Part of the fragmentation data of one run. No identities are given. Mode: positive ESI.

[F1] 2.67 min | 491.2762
104.0561	718
120.0899	281
181.1008	492
201.1124	466
217.1370	807
229.1064	588
245.1330	466
246.1306	285
263.1471	448
376.1714	999

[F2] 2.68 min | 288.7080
70.0712	341
86.0988	83
95.0661	234
110.0755	999
111.0750	116
116.0766	128
178.1401	630
181.0977	88
223.1674	559
251.1590	170

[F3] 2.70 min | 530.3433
120.0834	150
127.0916	190
155.0864	450
217.1366	200
229.1590	999
230.1605	72
245.1371	107
286.1783	172
302.1508	85
383.2313	136

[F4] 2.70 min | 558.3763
70.0658	32
126.0606	85
167.1222	28
171.1549	42
195.1189	66
211.1492	48
263.1445	999
264.1465	158
360.1946	779
361.2020	177

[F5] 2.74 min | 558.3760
169.1355	49
171.1519	70
195.1124	54
211.1405	53
217.1408	47
263.1429	691
264.1476	282
296.2010	40
360.1948	999
361.1960	229

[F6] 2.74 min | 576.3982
110.0760	417
178.1445	410
183.1564	359
190.1376	180
211.1489	528
223.1603	959
224.1667	194
234.1145	183
251.1544	999
326.2090	273

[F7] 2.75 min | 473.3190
185.1000	80
200.1452	71
207.1215	82
210.0767	98
217.1359	566
229.1594	999
230.1575	132
257.1002	73
376.2250	169
411.1964	82

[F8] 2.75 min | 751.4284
115.1014	131
197.1292	216
229.1534	131
234.1399	174
261.1350	317
263.1449	999
342.1895	131
461.2517	168
489.2448	521
490.2417	283

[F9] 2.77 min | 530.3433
120.0870	81
127.0916	195
155.0874	354
183.1545	61
229.1597	999
230.1627	90
245.1338	76
284.1433	64
286.1812	125
383.2306	143

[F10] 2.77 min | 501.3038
155.0864	448
183.1558	400
213.0921	304
217.1365	134
229.1013	317
230.1167	999
233.1332	212
252.1386	209
261.1322	214
337.2272	385

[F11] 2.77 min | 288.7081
70.0701	106
86.1017	188
95.0653	166
110.0761	999
111.0821	143
116.0769	301
178.1378	841
206.1328	124
223.1592	646
251.1556	177

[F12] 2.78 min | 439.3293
86.1009	304
183.1541	395
184.1529	139
195.1134	103
211.1471	216
229.1578	999
230.1656	120
326.2116	580
327.2213	199
430.1925	110

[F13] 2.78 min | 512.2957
136.0784	749
137.9795	192
213.0894	192
217.1414	999
230.1208	411
245.1324	165
261.1331	177
356.1344	169
405.2144	181
502.2513	169

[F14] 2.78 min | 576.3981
110.0756	262
116.0762	165
178.1437	155
183.1543	460
211.1501	999
223.1623	731
229.1591	212
251.1553	947
326.2122	476
461.2844	133

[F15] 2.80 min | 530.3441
70.0700	42
120.0866	42
127.0917	210
155.0867	313
217.1373	37
229.1604	999
230.1638	111
274.1605	33
284.1450	77
302.1539	46

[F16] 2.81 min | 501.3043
155.0838	243
183.1541	308
213.0915	629
217.1381	321
230.1194	999
233.1274	310
252.1431	187
261.1328	204
301.2032	200
337.2238	306

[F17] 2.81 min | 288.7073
70.0706	111
95.0629	123
110.0750	999
116.0769	115
178.1378	373
183.1540	111
206.1275	98
223.1628	316
224.1624	178
251.1541	111

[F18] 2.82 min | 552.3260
116.0814	143
164.0302	128
183.1540	178
229.1638	699
296.1396	318
342.1439	622
439.1966	999
440.2053	164
500.3882	131
530.2802	113

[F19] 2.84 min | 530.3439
70.0697	54
120.0850	33
127.0920	240
155.0856	289
183.1554	37
229.1610	999
230.1621	115
274.1624	32
284.1462	55
302.1556	43

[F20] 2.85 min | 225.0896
121.0575	52
130.0456	49
152.0566	46
153.0482	79
170.0639	47
179.0652	999
180.0670	229
181.0809	66
207.0614	478
208.0615	203

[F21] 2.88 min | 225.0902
128.0565	72
152.0567	72
153.0571	101
154.0554	45
171.0591	33
179.0644	999
180.0624	175
196.0918	35
197.9328	37
207.0551	301

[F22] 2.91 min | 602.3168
116.0794	81
120.0846	99
167.0853	255
217.1382	999
229.1297	76
245.1349	180
263.1450	222
312.1426	104
340.1371	300
360.2031	166

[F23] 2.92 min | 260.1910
98.0652	204
146.0637	530
147.0748	231
159.0720	251
163.0682	231
173.0856	299
174.0567	224
175.0645	999
186.0937	231
188.0761	231

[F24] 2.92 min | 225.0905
152.0559	151
153.0513	55
156.9647	48
179.0653	999
180.0702	225
181.0737	65
196.0809	49
197.0794	74
207.0623	386
208.0631	89

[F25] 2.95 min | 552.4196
70.0714	102
158.1249	79
183.1549	340
211.1502	568
212.1561	100
229.1602	999
230.1632	131
234.0816	83
291.3251	102
324.2337	89

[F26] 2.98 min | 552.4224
86.1018	91
183.1544	407
211.1494	552
229.1604	999
230.1625	97
306.2193	76
324.2311	169
342.2482	80
421.2845	80
439.3039	60

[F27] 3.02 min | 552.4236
70.0693	35
86.1045	37
183.1517	385
184.1577	75
211.1463	344
212.1533	55
229.1601	999
230.1640	95
324.2338	80
439.2906	33

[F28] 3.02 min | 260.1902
146.0604	274
159.0687	518
172.0801	233
175.0640	999
185.0822	326
186.0963	414
188.0742	383
243.1571	202
254.9883	202
258.1889	290

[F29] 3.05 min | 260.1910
147.0706	275
159.0708	348
162.0587	143
172.0815	181
174.0564	129
175.0658	999
176.0721	244
186.0861	167
188.0787	428
258.1473	265

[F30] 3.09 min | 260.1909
147.0730	327
159.0753	327
162.0565	231
172.0777	219
175.0663	999
176.0720	196
188.0811	194
189.0810	191
202.0886	176
258.1570	142

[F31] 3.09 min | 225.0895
153.0475	72
167.0727	62
170.0647	82
171.0706	74
172.0861	76
179.0638	999
180.0681	182
181.0839	58
197.0792	116
207.0577	352

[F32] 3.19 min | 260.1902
147.0742	128
159.0724	484
160.0803	131
162.0566	123
172.0833	113
175.0687	999
176.0723	154
186.0925	126
188.0760	265
258.1510	86

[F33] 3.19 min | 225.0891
152.0580	92
153.0524	63
171.0675	59
172.0778	72
179.0656	999
180.0660	240
197.0764	140
207.0603	395
208.0622	68
213.9841	76

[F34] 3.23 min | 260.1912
146.0623	208
147.0725	71
158.0640	91
159.0717	130
162.0591	152
172.0750	115
175.0667	999
176.0722	140
186.0930	191
188.0723	116

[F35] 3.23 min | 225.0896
130.0477	35
152.0576	86
153.0473	40
178.0339	63
179.0636	999
180.0654	180
181.0805	62
197.0720	72
198.0761	44
207.0609	344

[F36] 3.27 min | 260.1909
146.0647	186
159.0729	267
160.0784	161
162.0587	126
172.0865	131
175.0681	999
176.0764	253
186.0976	154
188.0778	122
198.0956	129

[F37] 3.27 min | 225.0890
128.0566	28
129.0611	25
152.0551	56
153.0478	45
170.0638	26
179.0632	999
180.0665	109
198.0763	23
207.0606	258
208.0657	48

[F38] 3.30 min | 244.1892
147.0777	223
159.0754	999
162.0605	404
170.0687	264
184.0826	833
185.0914	239
186.0698	330
187.0652	264
210.0860	206
242.1537	198

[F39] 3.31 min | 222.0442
128.0567	53
132.0472	51
146.0608	76
152.0511	87
153.0477	85
154.0398	55
170.0603	53
179.0641	999
181.0895	45
207.0623	417

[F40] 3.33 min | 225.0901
152.0534	101
153.0492	70
170.0648	37
171.0621	49
179.0656	999
180.0665	180
197.0762	57
207.0608	313
208.0628	79

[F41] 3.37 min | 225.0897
152.0536	102
153.0560	32
170.0644	37
171.0632	30
179.0651	999
180.0692	158
197.0736	38
207.0605	299
208.0619	35

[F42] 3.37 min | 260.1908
146.0656	115
147.0709	115
158.0692	116
159.0716	563
162.0553	114
172.0793	109
175.0666	999
176.0688	110
188.0729	196
258.1479	175

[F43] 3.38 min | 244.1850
158.0646	266
159.0724	999
160.0744	171
162.0617	257
172.0772	435
175.0739	102
176.0720	184
184.0792	346
185.0865	133
242.1559	162

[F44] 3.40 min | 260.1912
146.0618	253
147.0701	134
159.0745	310
162.0563	96
172.0785	93
175.0677	999
176.0709	150
186.0898	106
187.0993	104
188.0744	155

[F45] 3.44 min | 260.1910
146.0639	146
147.0722	190
158.0677	93
159.0732	258
162.0575	122
172.0799	167
175.0670	999
176.0770	100
186.0862	127
188.0760	157

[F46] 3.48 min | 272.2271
145.0611	121
159.0736	945
160.0748	314
168.0796	124
172.0790	323
173.0814	160
184.0824	254
185.0888	341
186.0927	157
270.1893	999

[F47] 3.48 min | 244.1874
159.0742	999
163.0683	197
168.0630	202
172.0822	497
173.0744	197
174.0621	295
175.0647	295
184.0794	273
213.0995	197
242.1595	486

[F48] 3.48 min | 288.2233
143.0719	187
158.0608	380
159.0729	999
172.0749	229
175.0704	500
183.0764	255
184.0766	380
198.0923	385
270.1909	661
286.1896	895

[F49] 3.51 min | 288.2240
143.0722	261
158.0719	377
159.0699	796
172.0833	369
175.0623	268
183.0743	572
184.0770	738
188.0755	304
270.1891	999
286.1838	811

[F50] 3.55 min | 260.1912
146.0656	121
147.0731	212
159.0717	432
162.0565	68
172.0816	69
174.0647	54
175.0667	999
176.0712	135
186.0962	179
188.0760	135

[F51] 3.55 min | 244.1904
146.0628	194
158.0625	240
159.0736	999
172.0813	342
173.0862	199
174.0561	328
175.0664	472
184.0803	287
185.0908	171
242.1528	259

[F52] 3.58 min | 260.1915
146.0641	129
147.0733	188
158.0650	60
159.0719	346
162.0611	85
172.0793	88
175.0671	999
176.0720	121
186.0938	102
188.0748	166

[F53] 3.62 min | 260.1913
146.0639	125
147.0708	118
158.0648	105
159.0720	326
172.0825	93
175.0678	999
176.0697	177
186.0941	150
188.0759	229
189.0834	114

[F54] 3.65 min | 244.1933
146.0685	175
159.0722	999
160.0771	207
168.0739	82
172.0806	392
173.0845	212
184.0793	489
185.0808	105
198.0946	90
242.1579	287

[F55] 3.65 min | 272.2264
146.0646	95
159.0747	688
160.0741	226
172.0816	442
175.0692	87
184.0815	901
185.0879	254
186.0916	161
198.1001	83
270.1914	999

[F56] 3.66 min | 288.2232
146.0609	270
147.0728	298
158.0685	326
159.0732	908
172.0793	444
175.0679	340
184.0782	999
198.0978	475
270.1838	739
286.1858	974

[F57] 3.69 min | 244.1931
130.0688	167
159.0729	999
160.0771	194
172.0822	210
173.0827	94
175.0645	115
176.0724	70
184.0798	218
185.0881	85
186.0615	130

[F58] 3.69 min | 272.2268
159.0716	999
168.0906	134
172.0797	563
173.0802	174
175.0693	190
184.0795	873
185.0863	388
186.0957	285
198.0944	166
270.1893	962

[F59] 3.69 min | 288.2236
159.0717	999
160.0753	395
162.0542	296
172.0778	920
175.0668	612
183.0763	304
184.0802	436
198.0959	518
270.1911	806
286.1840	900

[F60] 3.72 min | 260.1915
146.0648	122
147.0695	164
158.0653	92
159.0723	562
162.0606	115
172.0804	111
175.0684	999
176.0714	89
186.0941	262
188.0756	95

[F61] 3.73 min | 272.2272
159.0733	879
160.0727	89
172.0813	451
175.0682	262
184.0799	799
185.0858	263
186.0926	180
198.0987	85
199.1003	74
270.1897	999

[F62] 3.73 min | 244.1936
120.0915	91
146.0636	103
159.0714	999
160.0795	184
168.0822	85
172.0790	162
175.0647	303
184.0775	270
185.0901	242
242.1582	406

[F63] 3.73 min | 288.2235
147.0715	211
158.0675	258
159.0712	481
160.0802	309
175.0682	458
184.0811	364
198.0969	165
270.1904	999
271.1949	228
286.1855	367

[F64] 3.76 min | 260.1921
147.0729	213
158.0649	130
159.0726	864
160.0779	129
162.0591	246
172.0804	316
175.0678	999
176.0720	180
186.0947	248
188.0749	187

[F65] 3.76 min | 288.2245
159.0731	551
160.0780	230
162.0579	111
172.0795	148
176.0723	153
184.0820	108
198.0966	138
270.1895	999
271.1912	199
286.1864	378

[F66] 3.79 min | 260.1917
146.0655	160
147.0736	187
158.0655	172
159.0714	857
162.0593	196
172.0805	184
175.0683	999
186.0921	270
188.0761	237
198.0958	120

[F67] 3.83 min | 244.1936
158.0632	59
159.0719	999
160.0770	90
168.0810	55
172.0813	356
184.0795	795
185.0865	345
186.0860	118
198.0933	79
242.1593	322

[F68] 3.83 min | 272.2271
158.0616	104
159.0728	937
160.0802	174
168.0892	195
172.0810	534
184.0811	878
185.0879	414
186.0874	123
198.0948	119
270.1897	999

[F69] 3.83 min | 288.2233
158.0643	226
159.0726	999
162.0599	223
172.0801	260
175.0674	509
184.0810	355
186.0836	228
188.0770	347
198.0951	244
286.1874	564

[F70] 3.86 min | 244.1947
130.0714	42
158.0632	44
159.0732	999
160.0760	138
172.0804	299
173.0857	53
186.0845	34
242.1554	24

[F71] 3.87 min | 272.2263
159.0725	798
160.0747	108
172.0815	385
173.0824	75
175.0676	118
184.0788	829
185.0879	272
186.0947	120
198.0966	77
270.1913	999

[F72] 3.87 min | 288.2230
158.0705	245
159.0719	999
160.0813	199
162.0568	171
172.0778	504
175.0689	414
186.0951	241
188.0776	183
198.0934	420
286.1853	858

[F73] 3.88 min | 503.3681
111.0819	87
153.1383	95
159.0719	92
171.1425	145
183.1107	73
244.1761	999
245.1893	148
249.0791	70
260.1711	354
261.1725	140

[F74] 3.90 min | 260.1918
146.0648	109
147.0726	242
159.0730	463
160.0752	57
162.0600	122
172.0808	110
175.0681	999
176.0715	188
186.0952	123
188.0750	182

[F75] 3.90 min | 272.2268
159.0732	830
160.0791	242
172.0806	377
173.0862	109
175.0667	130
184.0808	782
185.0877	239
186.0917	148
198.0967	155
270.1915	999

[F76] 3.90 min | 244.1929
145.0540	173
146.0606	102
159.0717	999
160.0704	94
172.0789	441
173.0845	130
174.0567	117
184.0750	107
186.0615	212
242.1663	122

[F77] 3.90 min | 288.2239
159.0705	999
160.0789	408
162.0619	256
175.0662	665
184.0820	327
186.0855	163
188.0730	181
198.0953	418
200.0797	138
286.1827	767

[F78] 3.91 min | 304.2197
158.0647	133
159.0712	143
172.0794	121
175.0664	103
184.0816	204
188.0789	121
198.0966	188
286.1836	999
287.1866	217
288.1904	97

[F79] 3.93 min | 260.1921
147.0713	129
158.0652	116
159.0725	999
160.0749	82
162.0605	270
172.0807	282
175.0677	721
176.0739	98
186.0957	355
188.0761	118

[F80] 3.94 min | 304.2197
159.0711	214
174.0611	60
175.0676	153
176.0731	153
185.0866	49
186.0616	91
286.1840	999
287.1866	123
288.1893	67
302.1808	53

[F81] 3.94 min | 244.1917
101.9534	63
120.0917	57
144.0495	66
159.0720	999
173.0851	180
175.0591	96
186.0592	114
202.0888	105
203.0959	75
212.1142	60

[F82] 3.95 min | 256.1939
146.0685	128
147.0664	284
158.0626	272
159.0739	999
162.0574	601
172.0788	321
175.0688	863
184.0816	199
187.0652	216
188.0806	128

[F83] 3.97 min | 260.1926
147.0726	171
158.0655	115
159.0727	999
160.0761	110
162.0592	217
172.0798	316
175.0676	998
176.0715	125
186.0946	341
188.0755	188

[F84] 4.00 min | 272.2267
159.0722	999
160.0755	85
168.0838	69
172.0813	389
173.0864	72
175.0686	134
184.0799	622
185.0852	221
186.0930	151
270.1887	440

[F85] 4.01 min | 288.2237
146.0650	196
159.0739	715
162.0576	225
172.0815	202
175.0669	884
184.0814	330
186.0834	207
188.0727	430
198.0949	222
286.1857	999

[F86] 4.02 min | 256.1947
159.0681	350
172.0813	451
173.0840	176
175.0677	950
176.0741	235
186.0604	999
188.0727	207
189.0814	170
199.1362	158
202.0910	204

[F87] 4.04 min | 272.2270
159.0735	714
160.0778	144
168.0895	85
172.0812	415
173.0879	121
175.0710	112
184.0807	606
185.0871	263
186.0940	168
270.1902	999

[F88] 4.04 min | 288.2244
158.0663	208
159.0718	858
172.0810	387
175.0687	999
176.0701	221
184.0786	347
186.0816	220
188.0765	442
198.0948	220
286.1841	931

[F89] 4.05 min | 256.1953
146.0606	170
158.0605	168
159.0719	607
172.0790	348
175.0678	620
183.0675	155
184.0771	224
185.0934	153
186.0593	999
188.0781	460

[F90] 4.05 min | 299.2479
159.0735	999
160.0814	120
172.0808	894
173.0840	408
175.0722	183
184.0779	161
185.0824	127
196.0808	135
242.1563	202
284.1023	123

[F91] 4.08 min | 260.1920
130.0709	26
146.0643	84
147.0719	193
148.0754	25
175.0680	999
176.0721	121
186.0598	20
188.0752	177
189.0819	54

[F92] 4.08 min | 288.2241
158.0635	259
159.0716	791
162.0621	259
172.0792	359
175.0641	874
184.0777	306
186.0825	282
188.0739	207
198.0993	291
286.1862	999

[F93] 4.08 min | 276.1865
159.0701	207
160.0700	80
172.0803	96
175.0666	999
176.0706	78
178.0545	66
188.0688	224
202.0917	127
273.2105	258
274.1889	739

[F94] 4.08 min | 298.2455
114.0435	176
159.0727	994
172.0813	999
173.0789	181
183.0727	233
186.1006	321
198.1028	259
199.0705	155
210.0974	259
283.0391	166

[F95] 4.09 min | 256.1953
146.0654	103
147.0741	257
159.0701	241
172.0823	169
175.0669	999
176.0700	106
184.0783	128
185.0849	161
186.0598	535
188.0753	238

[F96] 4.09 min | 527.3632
185.0853	75
211.1257	61
212.1362	48
268.1727	51
270.1903	999
271.2109	54
272.2073	183
357.1921	170
381.2662	152
494.9262	74

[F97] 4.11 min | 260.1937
146.0643	90
147.0728	205
175.0685	999
176.0719	123
188.0760	180
189.0801	35

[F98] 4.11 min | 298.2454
130.0692	95
159.0721	999
160.0745	87
172.0800	647
173.0882	217
185.0819	143
190.9552	125
197.0901	138
200.1119	140
296.2052	257

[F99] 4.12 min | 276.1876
146.0630	65
147.0719	69
159.0737	183
160.0800	63
172.0800	64
175.0672	673
188.0722	174
202.0892	108
273.2041	178
274.1872	999

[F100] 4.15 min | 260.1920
130.0694	24
146.0643	109
147.0717	212
159.0718	46
175.0673	999
176.0706	131
186.0585	30
188.0750	156
189.0815	28
258.1803	48

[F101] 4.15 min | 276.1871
159.0738	83
160.0748	55
162.0542	59
175.0668	770
176.0686	133
188.0734	129
189.0808	64
202.0877	122
273.2088	118
274.1858	999

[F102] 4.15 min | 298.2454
146.0682	145
159.0744	999
160.0758	315
172.0822	987
173.0901	568
174.0938	240
183.0760	269
184.0750	178
198.0942	423
296.2047	481

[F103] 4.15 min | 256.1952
159.0717	939
160.0755	170
172.0803	602
173.0887	110
175.0679	710
176.0748	236
184.0823	458
185.0871	292
186.0596	999
188.0786	406

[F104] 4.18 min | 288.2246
159.0728	905
162.0615	217
172.0807	225
175.0670	590
183.0735	186
184.0797	552
186.0650	293
188.0751	216
198.0975	480
286.1860	999

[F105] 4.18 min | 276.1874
146.0656	88
147.0690	127
159.0733	84
174.0654	46
175.0672	999
176.0726	152
188.0746	278
202.0909	224
273.2111	86
274.1876	505

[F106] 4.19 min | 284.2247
159.0717	873
162.0603	280
172.0804	391
174.0590	369
175.0669	379
183.0740	366
184.0799	999
186.0627	532
198.0957	921
200.0790	222

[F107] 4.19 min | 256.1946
146.0632	205
147.0712	165
159.0697	387
172.0775	144
175.0673	578
175.1533	108
176.0739	126
186.0590	999
188.0743	181
202.0809	108

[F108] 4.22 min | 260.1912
146.0652	149
147.0705	201
175.0674	999
176.0714	97
186.0587	403
187.0598	70
188.0731	163
189.0806	47
200.0734	54
258.1530	219

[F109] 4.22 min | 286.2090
158.0647	214
159.0720	999
160.0767	207
172.0802	321
175.0678	515
183.0721	170
184.0792	619
185.0865	170
188.0741	199
198.0944	713

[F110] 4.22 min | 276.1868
146.0649	85
147.0741	97
159.0711	215
160.0751	81
175.0654	699
176.0694	86
188.0737	169
202.0945	98
273.2051	57
274.1862	999

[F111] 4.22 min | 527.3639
86.0307	68
211.1370	142
212.1367	90
258.1533	108
270.1907	999
272.2049	275
299.2101	72
357.1884	167
381.2691	140
382.2904	65

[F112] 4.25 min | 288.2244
158.0638	193
159.0724	852
162.0623	244
172.0795	363
175.0662	734
176.0735	243
184.0807	398
188.0745	207
198.0964	449
286.1868	999

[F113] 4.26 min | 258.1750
146.0641	176
147.0711	163
174.0564	78
175.0671	999
176.0715	119
186.0618	822
187.0662	63
188.0729	158
189.0819	62
200.0733	61

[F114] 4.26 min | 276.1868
159.0731	128
160.0763	80
162.0609	48
172.0799	50
175.0680	396
176.0708	87
188.0772	97
202.0872	62
273.2105	140
274.1883	999

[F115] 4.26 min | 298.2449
158.0647	161
159.0722	999
172.0813	777
173.0878	202
184.0814	96
188.0798	96
197.0820	109
198.0945	148
200.1091	113
296.2134	145

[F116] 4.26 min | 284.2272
159.0721	826
172.0812	369
174.0569	275
175.0679	320
183.0734	288
184.0804	999
185.0874	283
186.0648	350
198.0961	921
212.1120	310

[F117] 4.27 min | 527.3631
195.1806	137
211.1333	250
240.1077	129
258.1502	154
270.1897	999
271.1941	191
272.2037	391
357.1947	341
381.2717	241
382.2754	150

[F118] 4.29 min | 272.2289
159.0735	999
160.0777	143
168.0865	93
172.0811	507
173.0862	83
175.0683	61
184.0813	744
185.0875	330
186.0938	134
270.1920	972

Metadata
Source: Pseudomonas aeruginosa
Acquired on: microTOF LC
Preparation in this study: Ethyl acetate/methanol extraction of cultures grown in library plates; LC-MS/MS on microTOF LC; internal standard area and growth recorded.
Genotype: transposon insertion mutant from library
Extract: ethyl acetate/methanol
Strain: PA14
Study: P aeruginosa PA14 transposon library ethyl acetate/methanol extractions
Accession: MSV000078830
